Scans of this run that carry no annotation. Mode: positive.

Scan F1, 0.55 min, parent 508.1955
85.0280	9
120.0786	100
121.0846	21
122.0872	5
127.0355	5
131.0475	7
145.0474	11
149.0576	6
155.9804	4
163.0575	14
166.0838	78
167.0859	12
168.0939	6
229.0723	4
298.9701	4
365.0969	13

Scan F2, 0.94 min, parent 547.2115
91.0379	10
118.0722	8
130.0608	8
131.0033	8
145.0463	6
146.0576	17
147.0692	7
159.0965	6
160.0405	6
160.1009	8
170.0580	7
176.0014	6
182.8658	6
187.0670	7
188.0707	100
189.0768	13
200.0554	7
203.0639	7
205.0971	29
206.9318	5
247.0396	8
279.0455	6
281.1548	6
292.0613	6
332.0407	8
342.9744	8
349.9192	7
358.9880	7
371.9645	6
380.9704	7
392.4157	6
421.0192	7
427.2870	7
471.8540	6
510.9729	6
542.2816	6

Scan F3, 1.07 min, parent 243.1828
84.0805	10
85.0644	9
89.9449	9
99.0462	14
101.0215	19
102.0920	65
103.0926	25
110.0943	11
120.0939	9
123.0416	8
124.1225	12
125.0944	10
128.1036	16
135.0684	8
135.1146	9
141.0711	11
142.0621	7
143.0471	11
145.0499	100
145.0830	13
146.0531	21
147.0511	7
148.0328	11
162.0742	12
165.0688	9
184.0955	9
185.1877	10
190.0944	9
190.9917	9
193.1406	9
196.1413	8
202.1092	79
203.1131	7
206.1033	9
215.0219	9
227.9457	9

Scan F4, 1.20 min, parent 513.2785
86.0965	14
95.0626	13
112.0907	14
113.1034	13
136.0751	16
166.0819	19
167.0899	13
185.1064	11
187.1109	12
208.1149	13
209.0936	18
212.0942	17
229.1117	11
240.1415	21
241.1600	13
247.7958	12
251.1105	18
252.1329	12
255.0833	11
268.1370	26
269.1168	12
271.9843	11
278.1153	12
286.1495	15
286.1967	11
320.1341	11
340.6844	14
365.1067	11
382.1812	17
383.0060	12
383.1694	17
400.1916	100
401.1960	38
420.4032	14
433.2202	14
513.2784	65

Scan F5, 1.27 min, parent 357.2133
81.0698	20
84.0826	12
85.0280	10
88.9898	10
97.0279	13
102.0914	100
103.0926	8
106.0646	9
121.1071	9
123.1166	58
123.1411	7
127.0386	8
128.1073	31
130.1130	7
145.0534	21
159.0269	14
163.0600	16
173.9610	8
182.1704	9
183.9185	9
184.1774	8
184.9417	8
185.9216	10
209.0965	11
209.8935	10
240.1365	7
245.1528	9
249.0463	7
251.8714	9
256.1675	8
283.7005	10
298.8164	8
312.8953	10
331.2047	8
332.2221	9
339.2078	8

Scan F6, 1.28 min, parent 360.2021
81.0802	7
84.0829	8
85.0271	11
91.0433	5
95.0867	5
97.0280	9
101.0221	7
102.0912	100
110.0985	4
115.0378	10
123.1158	39
127.0377	7
128.1060	11
145.0476	9
159.0302	9
163.0582	10
184.1685	5
185.1689	5
208.1405	5
304.9748	4
360.2008	29

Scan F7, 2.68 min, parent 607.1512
84.0459	11
124.0849	16
125.0233	8
133.0614	8
146.9948	8
149.0503	8
150.0592	9
175.1166	10
180.8447	9
182.0792	9
189.0900	7
197.1643	9
209.0965	8
238.0956	9
301.0746	100
301.1242	7
302.0727	19
302.1348	8
303.0732	18
304.0728	8
316.1599	9
323.0578	8
329.0642	17
329.1099	9
329.1660	8
332.2258	8
348.0276	9
362.2263	8
371.1870	8
373.1543	7
408.9604	7
415.0693	8
437.6926	8
483.2661	9
547.2605	8
561.9504	9

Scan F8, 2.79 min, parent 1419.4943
50.9212	14
106.9651	16
121.8474	18
130.0857	17
168.0653	15
205.0999	18
313.1342	13
350.7227	15
365.1048	24
378.1857	14
439.2072	15
535.1715	13
540.2639	21
576.2664	15
671.0817	14
820.9695	19
838.3989	19
869.4188	15
976.3111	17
1067.4580	16
1124.9335	15
1205.5272	24
1205.7357	15
1215.1000	14
1216.4585	15
1223.5297	23
1224.5505	28
1230.3715	18
1286.4994	14
1287.4421	21
1300.6495	26
1304.5026	23
1321.5315	86
1322.5038	47
1403.3864	19
1419.4974	100

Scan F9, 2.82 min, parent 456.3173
108.0452	13
119.0440	8
119.1569	10
132.9857	8
141.9839	9
163.0116	10
181.1254	11
182.0489	100
183.0514	8
198.0166	8
202.1078	10
208.0277	68
241.0399	10
243.1152	8
254.9820	9
274.9365	8
285.1688	9
291.0193	9
292.1531	8
304.8183	9
308.1418	10
312.9972	10
316.0961	9
318.7026	13
327.0846	23
337.9275	8
340.9416	11
344.3821	11
354.8715	16
361.2279	10
367.8508	8
391.2196	16
394.8334	9
407.2293	9
412.8647	10
415.8672	9

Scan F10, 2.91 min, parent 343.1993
84.0860	10
95.0840	12
99.0424	12
101.0219	9
102.0235	10
102.0878	11
105.0291	9
123.0220	13
123.1153	24
124.1202	10
126.0559	12
133.0980	9
139.0033	10
144.0688	19
145.0497	33
146.0509	11
152.9831	8
162.0759	11
172.8641	12
172.9059	10
172.9791	10
182.1166	12
185.1741	12
189.0106	8
191.0851	9
201.0210	9
202.1067	100
203.1025	9
212.9572	10
228.1198	8
260.9524	8
273.9815	10
281.0182	14
284.9708	9
316.9378	11
326.7266	8

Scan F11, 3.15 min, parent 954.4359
84.0457	31
84.0800	37
86.0959	50
102.0551	28
129.1026	40
130.0852	48
136.0760	27
147.1135	46
173.1290	32
231.0941	36
240.1328	39
258.1472	41
276.1546	49
277.1653	27
284.1621	30
375.2241	61
461.7690	29
466.1557	32
500.2816	36
503.3116	30
526.7870	27
576.8107	32
577.3174	32
583.2906	30
631.3958	29
799.2930	27
829.4361	47
883.1118	29
883.4634	29
889.1082	42
889.4530	48
915.4185	29
915.7897	45
916.0995	37
916.4744	57
954.4345	100

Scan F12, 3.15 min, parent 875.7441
129.1020	21
140.0706	31
155.1156	23
158.0829	26
167.0793	20
173.1286	49
185.0909	27
187.1439	28
189.0845	28
195.0750	24
199.0703	31
201.1243	50
203.1018	31
213.0855	100
215.1354	22
217.0807	19
222.1245	20
231.0975	84
243.1311	22
258.1422	21
276.1595	46
279.1331	19
288.1517	26
298.1773	22
308.1586	22
326.1705	69
327.1715	25
330.1629	23
344.1762	28
375.2202	25
415.1445	20
455.2142	23
504.3292	21
542.2440	22
560.2609	18
799.3829	20

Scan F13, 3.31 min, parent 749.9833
86.0945	72
129.1027	62
130.0857	26
136.0752	44
147.1135	62
167.0774	25
183.1535	34
199.0710	37
217.0816	43
226.0860	34
231.0979	23
242.1479	25
266.1471	33
268.0933	42
269.1227	23
302.1730	28
309.1198	51
310.1238	28
310.1754	94
358.6847	34
439.2202	48
466.1568	31
500.2842	70
540.2677	77
553.1914	24
588.2589	25
603.2750	24
611.2632	33
629.3296	80
630.3249	25
632.2563	29
652.2540	26
688.3663	28
698.3492	42
716.3538	100
742.3992	32

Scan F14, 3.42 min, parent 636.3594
86.0962	37
110.0708	100
159.1138	16
169.1330	32
180.1123	19
181.0976	31
183.1498	80
185.1277	16
205.1178	53
207.0886	15
208.1096	62
209.0937	50
211.1446	36
224.1106	18
252.1091	51
294.1802	51
322.1753	49
325.1856	22
334.1878	21
349.2058	15
363.2096	49
364.2325	24
379.1730	25
392.2286	23
393.2153	27
415.2554	16
420.2304	62
420.7310	56
421.2326	16
448.2286	65
449.2307	16
468.7573	31
525.2944	15
560.3537	31
588.3492	44
589.3435	21

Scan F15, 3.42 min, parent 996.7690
104.0525	36
106.0523	22
133.0612	100
136.0743	21
161.0762	15
172.0695	33
183.1491	42
189.0718	30
211.1478	15
242.1482	16
258.0865	16
264.1004	22
286.1016	17
303.1130	29
321.1223	41
339.6834	19
340.1878	21
398.2540	16
435.1653	38
436.1590	17
482.2297	27
504.2016	15
512.2853	23
546.7605	20
555.7660	21
566.2036	45
613.2960	27
613.7922	15
670.3310	15
696.3782	22
785.8502	19
817.7974	15
825.4185	19
826.3155	17
930.3895	15
951.9840	16

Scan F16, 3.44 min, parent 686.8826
110.0711	50
119.0815	61
129.1015	16
136.0745	15
183.1491	50
184.1504	20
185.0916	11
195.0777	55
202.1187	22
205.1181	20
207.0873	10
211.1454	37
212.1052	13
212.1477	11
230.1136	100
252.1087	46
265.1314	14
282.1816	30
283.1862	11
298.1761	10
308.1836	13
327.1661	12
334.1860	10
365.2054	36
365.7097	12
379.2301	10
413.7309	28
414.2347	10
415.2537	12
448.2285	29
456.7780	10
462.2382	13
478.3113	16
519.2612	11
572.3259	13
666.3586	16

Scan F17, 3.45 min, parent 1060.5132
102.0565	16
104.0532	28
112.0860	22
133.0606	29
157.1083	25
172.0738	15
189.0726	21
203.1031	35
231.0980	42
254.1609	17
293.1103	35
303.1127	15
311.1252	21
412.1666	19
413.1881	17
431.2117	17
550.3279	15
588.0152	22
692.7372	18
721.3943	18
787.7488	19
793.4310	22
793.7634	36
794.4301	16
829.4409	26
863.8101	21
864.1335	15
1027.2621	19
1035.5225	21
1035.7672	33
1036.0233	34
1036.2723	33
1036.5208	21
1056.0142	20
1056.2581	26
1060.5103	100

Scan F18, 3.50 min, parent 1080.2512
104.0524	45
105.0549	31
133.0610	82
140.0829	31
157.1122	72
167.0838	25
183.1482	40
189.0731	28
211.1445	30
254.1564	31
431.2933	31
550.3336	24
588.0107	53
588.3506	77
692.7113	28
715.3917	33
751.9388	26
778.4188	28
820.0934	44
820.4312	28
820.7546	35
857.4900	27
872.9973	32
890.4575	27
1051.7465	33
1055.5027	29
1055.7550	73
1056.0012	65
1056.2499	75
1056.7566	30
1056.7817	35
1076.0078	40
1076.2717	28
1076.4762	37
1076.7402	26
1080.2511	100

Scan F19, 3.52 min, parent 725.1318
54.0533	6
84.0440	8
84.0841	6
129.0764	6
136.0751	17
157.1085	8
183.1475	20
190.0888	6
197.0889	6
201.1195	9
211.1369	6
229.1544	100
230.1578	7
240.0986	15
282.7061	6
289.2111	6
310.1696	12
339.2404	8
381.1661	7
406.1498	6
425.0503	6
432.2183	6
439.2571	9
467.3393	7
491.3132	6
498.7701	6
535.3645	6
549.5408	6
550.0022	6
566.2413	6
570.1695	6
573.6636	6
587.9396	6
625.8785	7
666.2599	6
666.8757	10

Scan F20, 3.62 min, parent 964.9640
86.0956	11
98.0985	10
102.0577	9
143.1186	8
171.1144	22
183.1508	39
197.1358	12
202.1077	10
211.1433	25
212.1455	19
253.1570	10
257.1260	13
286.1768	100
287.1807	35
339.1969	10
516.6869	8
524.5654	11
611.3141	9
616.3376	10
666.9690	9
694.1047	15
729.3559	14
796.7848	8
798.4377	9
813.8094	9
825.4362	8
827.0084	8
842.6876	8
857.4028	13
858.4003	9
858.6314	8
858.9164	8
874.7247	9
878.4914	10
922.4996	10
924.4327	9

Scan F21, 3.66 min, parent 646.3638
115.0874	35
129.1014	45
147.1131	37
167.0823	16
169.1337	52
171.1483	67
172.1460	16
183.1514	35
185.1676	17
197.1280	47
199.1101	50
199.1432	73
211.1449	18
215.1414	15
217.1369	16
226.1197	73
226.1557	30
227.1033	100
230.1492	15
245.1248	20
248.1634	34
298.1394	15
312.1838	17
340.1873	27
374.1726	22
409.2754	39
410.2689	15
411.2218	23
443.2396	15
451.2148	16
452.2482	17
504.2281	16
536.3306	15
563.2701	19
575.8167	21
601.2664	31

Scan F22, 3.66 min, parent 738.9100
84.0477	14
86.1012	17
115.0869	15
129.1013	25
147.1131	20
169.1322	33
183.1105	15
183.1522	24
184.1512	17
186.0923	14
198.1245	19
199.1034	15
199.1313	16
211.1435	100
226.1190	40
227.1019	51
244.1643	56
245.1726	23
261.0884	18
310.2135	19
312.1921	15
312.2520	14
313.1888	23
343.2354	17
375.1747	17
426.2112	15
437.7546	15
452.2173	24
471.2347	14
565.3029	23
566.2958	14
582.2645	20
584.2994	16
584.7989	15
600.2731	17
637.4095	16

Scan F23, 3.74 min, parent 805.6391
77.9393	8
86.0967	9
115.0527	16
132.9950	10
133.0628	18
134.0723	9
143.0805	9
145.0609	12
169.1332	10
171.1487	14
183.1479	73
189.1187	21
191.0689	10
198.1203	9
199.1416	20
211.1442	52
212.1454	8
215.1408	16
216.0951	10
226.1184	15
238.0803	8
244.0919	24
259.0903	10
269.2087	10
286.1763	100
287.1772	10
288.1810	12
315.1315	13
323.6656	10
416.1530	9
428.1797	13
501.7010	9
623.7617	12
631.2921	9
773.3371	10
797.0939	11

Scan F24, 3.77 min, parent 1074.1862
86.1051	12
94.9386	12
129.0999	23
138.0566	24
139.0598	13
159.0932	18
183.1475	33
189.1194	31
204.0811	16
211.1443	48
212.1055	12
212.1500	15
240.1091	12
240.1861	12
286.1763	100
286.2408	13
287.1784	32
300.1239	12
317.1506	11
320.1277	13
327.1548	12
373.2456	12
385.2424	15
427.1193	12
467.2672	12
485.0423	12
564.2481	12
701.7816	12
775.3342	13
813.0334	12
845.3679	12
845.4431	13
907.7254	13
946.0997	12
980.4416	13
1011.5485	12

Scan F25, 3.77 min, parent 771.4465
84.0807	9
86.0945	9
129.1027	12
157.0951	11
171.1145	15
181.0972	14
197.1044	7
199.1089	9
214.1266	7
263.1396	100
264.1436	16
268.1265	10
294.1792	10
306.6870	6
312.1891	8
376.2231	6
381.2104	6
399.2234	6
441.2740	6
444.2415	9
475.7801	7
484.7848	8
541.8311	7
575.3268	9
583.8281	8
612.3661	8
617.3848	8
618.3681	6
626.3845	8
640.3707	15
640.8955	8
641.3768	8
725.4421	7
753.4431	13
754.4528	8
771.4468	26

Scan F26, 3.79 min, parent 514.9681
84.0811	14
86.0947	16
120.0788	10
124.0893	12
129.1034	43
152.1432	20
153.1006	15
155.0799	10
157.0974	37
169.1347	21
170.1325	14
171.1147	19
181.0958	26
197.1044	56
197.1297	23
197.1661	12
204.0908	10
214.1308	23
215.1383	16
216.1311	11
226.1564	10
247.0833	10
247.1489	15
251.1463	11
263.1388	100
264.1425	37
279.1435	18
285.2035	28
296.1723	21
313.1966	26
393.2172	10
416.2440	21
427.2111	21
444.2386	36
445.2439	10
460.7812	11

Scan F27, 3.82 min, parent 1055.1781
96.0420	6
121.0325	9
126.0612	7
138.0539	11
168.0634	8
197.1448	7
198.1341	6
204.0838	8
211.1480	12
229.1551	100
230.1572	23
231.1605	7
244.0906	9
252.9829	7
285.1680	8
297.1143	7
328.2188	8
329.2235	8
341.1765	6
366.1379	17
401.2508	8
401.7003	7
490.1509	7
513.2401	7
538.7416	7
569.8424	7
597.3815	6
640.2482	6
663.4053	7
731.2540	8
908.2991	7
923.0123	7
978.8163	11
979.7900	6
996.5368	6
1053.2017	6

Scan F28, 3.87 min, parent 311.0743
92.0486	16
108.0419	61
124.0464	4
127.0477	9
141.0498	11
154.0580	22
155.0638	9
156.0079	46
156.0733	100
157.0070	6
157.0770	11
173.0547	26
218.0173	15
230.0753	15
245.0974	25
246.1004	4
311.0740	27

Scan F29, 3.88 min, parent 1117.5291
86.0957	8
126.0551	10
136.0723	7
138.0513	7
168.0669	14
183.1452	17
184.1464	12
189.1179	21
200.0934	10
204.0883	10
211.1381	18
212.1435	7
232.0892	8
270.1559	7
274.0843	13
284.1489	10
286.1695	100
287.1731	29
333.0540	39
355.0350	9
366.1353	7
367.1365	8
385.2309	20
607.3214	7
610.7357	7
686.4228	9
707.2732	7
721.8298	7
724.7951	12
774.3251	14
850.8671	9
857.4073	7
859.3514	10
916.4019	18
973.4614	8
974.9405	9

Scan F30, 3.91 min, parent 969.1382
138.0457	6
144.0611	5
311.0693	10
333.0503	22
334.0477	4
349.0138	4
355.0325	5
367.0232	9
385.0351	22
658.9901	5
659.0751	100
660.0789	22
661.0782	10
678.0941	5
681.0566	11

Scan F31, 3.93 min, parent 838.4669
86.0957	23
147.1102	21
169.1319	21
171.1452	36
171.1668	16
184.1515	14
195.1118	27
197.1238	32
198.1204	17
199.1410	100
211.1418	30
226.1158	38
226.1522	16
227.1001	20
239.2033	13
244.1609	83
245.1698	13
280.1899	19
298.2056	15
310.2105	30
312.2270	22
323.1656	19
333.0577	22
338.2070	16
343.2293	14
469.2672	24
565.2910	14
584.8054	47
600.2614	12
687.3701	28
687.8757	38
688.3774	13
688.9132	13
699.3182	16
738.8903	17
739.3895	14

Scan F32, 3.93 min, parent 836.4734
80.9482	16
115.0828	31
120.0789	15
129.0948	20
147.1097	29
157.1300	19
169.1320	28
171.1483	28
185.1261	38
197.1308	19
198.1225	33
199.1422	100
200.1496	15
211.1433	38
226.1125	45
226.1520	23
227.0965	24
244.1637	73
245.1738	19
296.1868	15
312.1875	16
312.2186	40
323.1728	20
324.1647	25
324.2291	15
333.0572	45
343.2268	20
395.2567	20
469.2687	24
584.2905	35
620.3691	24
625.6852	16
687.3735	37
687.8752	45
688.3762	40
688.8958	22

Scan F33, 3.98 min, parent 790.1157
129.1022	100
147.1132	25
157.0983	24
169.1347	23
171.1121	21
181.0961	32
185.0916	21
197.1282	17
199.1069	30
207.0842	18
217.1351	38
226.1178	89
242.1840	20
243.1084	16
244.1658	95
245.1282	25
271.1463	17
286.1380	25
296.1719	18
339.2027	44
392.1951	23
444.2345	26
475.7917	36
485.2914	28
507.2215	35
508.2325	21
582.3622	52
583.3626	23
612.3613	33
626.8739	20
640.3647	38
640.8770	33
725.4455	17
733.3503	20
753.4413	45
770.4756	17

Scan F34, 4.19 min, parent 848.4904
86.0971	26
129.1008	25
136.0756	22
185.1654	39
204.1306	21
213.0863	37
213.1613	32
227.1711	34
231.1715	51
271.1398	22
300.1157	25
313.1868	31
428.2162	31
429.2197	22
456.7276	22
457.2224	27
457.7394	25
485.2204	19
485.2489	22
520.7490	100
521.2496	32
521.7561	33
553.3635	22
556.2884	34
556.7914	23
570.2891	48
570.7877	73
571.2853	39
619.8188	51
620.3213	33
620.8268	32
626.8349	21
676.3571	45
712.3639	33
732.9143	22
734.4221	21

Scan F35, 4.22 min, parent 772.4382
86.0627	15
86.0977	28
95.0688	14
101.0731	18
115.0847	28
116.0729	24
136.0727	23
141.0996	15
147.0020	18
159.0946	17
171.1099	15
195.1169	14
198.1262	18
199.1823	15
211.1484	15
226.1200	100
227.1025	19
283.1420	14
296.1779	15
306.1900	22
310.9227	14
313.2017	17
339.2009	15
341.1785	62
342.1887	15
352.1396	15
355.1758	16
402.2191	15
425.2194	15
447.2685	14
504.1531	16
533.3036	23
546.2477	15
667.3959	17
692.3939	18
702.8686	14

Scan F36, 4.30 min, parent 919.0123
96.0479	27
101.0700	26
110.0696	47
136.0751	55
138.0572	41
200.1017	76
205.1178	100
211.1409	36
243.1039	28
252.1056	33
280.1692	70
282.1818	26
287.0250	29
296.1566	31
298.1741	41
313.1864	50
334.1806	38
365.7035	47
379.1703	40
381.2489	38
409.2483	28
409.2626	38
426.2274	28
426.2548	60
427.2725	35
443.2363	36
448.2316	60
529.2881	37
554.3096	26
654.3081	31
692.3447	29
729.3924	37
740.3855	29
804.4161	30
862.4848	33
905.5094	29

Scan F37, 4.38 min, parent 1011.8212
141.1010	22
169.0978	45
169.1337	43
197.1276	19
205.0964	37
211.1449	26
226.1185	100
227.1074	16
240.1712	24
268.1648	80
282.1786	21
318.1790	41
339.2360	17
340.1634	32
357.1833	17
367.2332	46
410.2374	47
411.2281	19
452.2114	16
453.2478	19
480.3159	27
566.3258	32
572.3212	16
579.3273	15
671.3902	19
753.3904	23
754.3871	17
770.4128	65
776.4631	21
777.4645	18
780.9537	15
883.5034	26
884.5093	24
885.5157	15
925.9890	26
975.5660	20

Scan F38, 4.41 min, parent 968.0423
115.0866	22
136.0761	31
183.1491	39
197.1255	26
198.1228	20
201.1020	19
217.1282	19
226.1187	100
227.1193	43
229.1528	20
230.1124	32
261.1210	25
280.1659	28
282.1856	21
311.2061	25
325.1848	19
328.1683	59
339.2027	45
340.2029	37
341.1400	20
426.2297	19
441.2482	30
454.2585	38
455.2668	23
507.2264	64
508.2299	21
522.7878	21
569.2894	19
601.2925	22
656.3774	21
729.3997	23
732.3362	22
763.4083	22
906.4727	21
906.9993	28
961.4849	24

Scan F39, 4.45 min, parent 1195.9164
86.0985	21
91.0541	26
104.0549	18
120.0804	66
129.1009	46
132.0823	21
136.0748	86
137.0793	25
138.0541	100
139.0600	51
141.1051	27
144.0638	22
159.0909	35
168.0668	48
169.1352	19
173.1270	26
179.0337	33
183.1435	19
186.0764	42
187.0775	20
187.1510	18
193.1015	18
197.0384	22
197.1261	20
201.1236	25
204.0844	34
211.1431	25
226.1170	21
265.1165	26
265.1246	20
274.0909	37
293.1058	24
294.1491	20
366.1379	35
928.1635	26
936.9657	19

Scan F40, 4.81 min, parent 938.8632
115.0866	28
120.0809	29
129.1017	17
136.0767	36
141.0999	14
169.0972	32
169.1352	13
183.1496	37
198.1251	29
211.1445	48
212.1477	13
217.1343	25
226.1189	100
227.1033	17
231.1268	12
233.1298	28
244.1666	30
245.1290	19
268.1647	34
282.1798	21
318.1453	15
339.2383	15
340.1630	23
341.1644	13
344.1965	16
367.2320	25
410.2397	31
436.2541	14
437.2138	15
453.2447	17
465.2104	18
473.2400	32
566.3268	18
578.2955	17
584.3071	26
584.8086	18

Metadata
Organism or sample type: Homo sapiens
Instrument: maXis
Material: breast milk
Method: RPLC positive mode, maXis impact HD
Study: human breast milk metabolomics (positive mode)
